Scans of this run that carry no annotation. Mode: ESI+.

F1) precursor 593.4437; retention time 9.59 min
111.081,3 184.072,4 217.102,2 283.247,2 297.169,31 297.277,6 298.173,3 298.299,5 299.169,4 310.306,9 315.218,2 337.200,8 338.201,4 364.183,3 577.484,3 593.440,100

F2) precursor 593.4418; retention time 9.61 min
175.150,4 184.073,8 297.170,28 297.277,13 298.290,5 307.113,6 308.301,5 310.309,15 327.339,6 337.196,12 338.195,6 363.171,13 364.183,10 419.242,5 593.444,100

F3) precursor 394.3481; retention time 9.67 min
126.085,2 134.095,17 135.097,2 149.024,6 184.076,6 264.272,2 322.245,4 323.254,2 324.258,3 355.245,2 394.347,100

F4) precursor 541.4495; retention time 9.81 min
97.098,4 110.071,8 113.080,5 123.119,7 125.097,31 153.088,6 171.079,5 171.102,15 175.157,5 189.111,34 203.178,4 221.155,15 239.166,25 256.263,5 257.177,100 258.179,13 267.267,10 282.277,4 283.283,16 284.282,4 311.302,5 353.343,56 354.342,13 523.446,19 524.445,11 525.452,5

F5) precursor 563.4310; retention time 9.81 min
109.098,4 135.118,4 166.170,3 279.157,5 281.293,6 282.279,54 283.282,7 299.310,8 309.320,7 310.312,60 311.283,3 311.313,7 325.305,6 327.331,8 435.349,3 560.518,3 561.463,5 561.504,5 563.433,100

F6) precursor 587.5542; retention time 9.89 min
177.162,5 299.145,7 401.288,5 587.554,100

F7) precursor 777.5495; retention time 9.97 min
93.069,4 132.089,3 146.984,16 177.116,3 184.075,70 191.129,4 199.102,3 205.146,3 213.107,4 283.263,3 311.215,3 373.220,3 385.283,10 386.278,5 392.284,4 535.404,5 595.480,5 598.493,3 719.471,4 721.482,3 777.554,100

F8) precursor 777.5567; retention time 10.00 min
133.086,13 144.085,5 146.983,13 147.102,5 177.113,8 184.073,100 185.080,6 191.132,7 193.196,5 199.090,12 200.105,5 205.142,7 227.124,6 238.163,6 283.243,7 309.280,6 359.212,6 373.216,5 385.274,18 386.280,5 451.272,5 491.303,7 575.500,13 595.467,7 597.477,7 598.499,6 721.476,12

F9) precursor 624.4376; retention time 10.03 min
393.973,4 477.992,7 540.008,18 558.017,4 622.031,100

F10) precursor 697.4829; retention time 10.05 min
87.045,58 103.075,60 159.138,100 283.259,88 311.296,62 417.245,48 697.486,84

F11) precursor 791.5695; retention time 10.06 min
184.073,48 185.075,4 791.571,100

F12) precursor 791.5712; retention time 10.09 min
184.073,41 185.076,4 791.571,100

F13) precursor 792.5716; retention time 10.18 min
133.085,4 145.118,2 146.982,3 177.104,2 179.119,2 184.074,57 185.073,4 186.077,4 213.110,4 326.329,2 467.264,24 468.264,8 507.305,14 508.302,4 563.429,6 603.477,3 649.513,7 682.414,2 731.501,4 789.579,3 790.532,6 792.573,100

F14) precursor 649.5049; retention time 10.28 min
264.267,18 647.436,5 647.472,7 649.503,100

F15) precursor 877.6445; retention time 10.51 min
339.235,5 877.640,100

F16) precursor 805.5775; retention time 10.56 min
146.979,26 161.098,6 184.072,75 213.106,6 599.509,6 621.501,7 625.524,11 663.512,5 745.519,6 749.522,8 774.507,6 803.576,6 805.589,100

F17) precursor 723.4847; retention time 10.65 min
439.208,15 440.204,4 495.270,46 496.282,11 551.332,61 552.335,22 607.395,35 608.399,15 609.398,9 663.374,4 663.460,23 664.452,4 664.475,5 685.440,100 686.441,20

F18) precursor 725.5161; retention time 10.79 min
439.207,6 495.269,22 496.274,11 551.325,19 552.339,8 607.380,12 608.411,6 663.464,7 664.456,5 685.358,11 685.442,100 686.448,49 687.445,7 725.519,10

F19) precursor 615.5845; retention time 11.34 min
312.271,5 615.587,100

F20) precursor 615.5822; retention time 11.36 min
615.440,5 615.583,100

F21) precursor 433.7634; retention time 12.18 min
86.094,8 124.998,25 130.999,7 140.984,11 142.979,5 153.991,5 154.999,8 156.994,5 157.015,9 163.014,38 167.000,9 169.013,8 174.989,11 177.019,9 179.007,5 181.025,13 183.031,5 184.072,100 185.009,8 185.073,5 186.995,5 189.006,10 190.999,7 191.035,5 199.025,5 201.002,5 203.018,5 209.008,5 211.024,8 223.025,7 225.023,5 229.034,7 240.100,5 256.004,5 264.268,10 359.165,9

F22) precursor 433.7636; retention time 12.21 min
86.095,10 125.001,33 131.002,5 140.987,13 142.985,6 142.997,5 155.006,4 157.017,8 163.016,39 164.999,5 167.004,6 169.014,8 170.996,6 171.011,5 174.990,8 178.982,7 181.025,15 183.031,5 184.074,100 185.010,8 185.076,5 186.996,4 189.006,9 191.007,7 199.024,6 201.006,6 209.012,7 211.026,9 223.027,8 225.042,5 229.038,7 256.004,13 258.007,5 264.270,10 358.170,5 359.171,13

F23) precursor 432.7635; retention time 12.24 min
86.094,14 124.999,35 140.985,15 142.998,14 155.002,8 157.008,7 163.015,68 164.996,8 166.063,8 166.998,16 169.013,7 174.988,14 176.982,7 178.979,14 181.025,19 184.072,100 185.009,9 187.006,9 188.997,9 191.006,9 192.994,9 209.009,9 215.048,9 223.026,10 229.033,13 237.992,7 256.003,29 264.267,22 265.056,8 274.015,8 311.294,7 339.222,9 357.165,10 358.168,13 359.164,45 360.171,9

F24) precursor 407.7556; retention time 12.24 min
86.095,23 109.098,10 124.997,46 131.000,10 137.001,10 142.979,11 151.018,10 163.015,82 164.020,12 166.062,10 174.988,20 177.001,10 181.023,26 184.072,91 185.008,19 189.006,34 199.028,11 214.942,9 223.045,9 241.053,14 256.004,30 264.268,16 283.262,10 285.122,10 313.203,13 331.133,20 331.214,12 333.152,41 334.154,9 335.164,100 336.169,10 337.183,18 343.200,15 351.162,17 353.172,14 355.194,48

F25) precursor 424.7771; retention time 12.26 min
86.096,5 124.999,7 163.014,22 184.072,11 198.969,4 216.980,8 341.237,5 343.194,100 344.196,19 345.204,4 361.205,21

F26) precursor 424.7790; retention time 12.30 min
84.960,5 86.095,8 91.054,4 136.999,4 153.024,5 162.943,4 163.017,17 172.952,4 181.029,8 184.075,14 211.058,4 216.977,9 241.073,6 250.948,5 274.938,5 311.295,4 339.228,4 343.196,100 344.202,19 357.235,4 359.252,4 361.202,22 362.214,5 369.216,6

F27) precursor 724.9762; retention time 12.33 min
207.110,5 582.023,17 602.020,9 637.960,6 681.966,14 682.956,4 683.958,32 685.961,12 701.969,100 702.969,21 703.967,52 704.960,7 711.966,22 712.973,7 713.959,14 724.986,9

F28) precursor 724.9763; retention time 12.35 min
582.017,14 663.946,4 681.961,19 683.952,23 684.956,6 685.954,6 701.882,6 701.960,100 702.957,14 703.962,45 711.955,17 713.955,6 713.978,8 724.983,6

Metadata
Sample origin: Homo sapiens
Acquired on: maXis
Material: plasma
Study: S aureus infection biomarkers
Keywords: GNPS, Metabolomics, plasma, human
Accession: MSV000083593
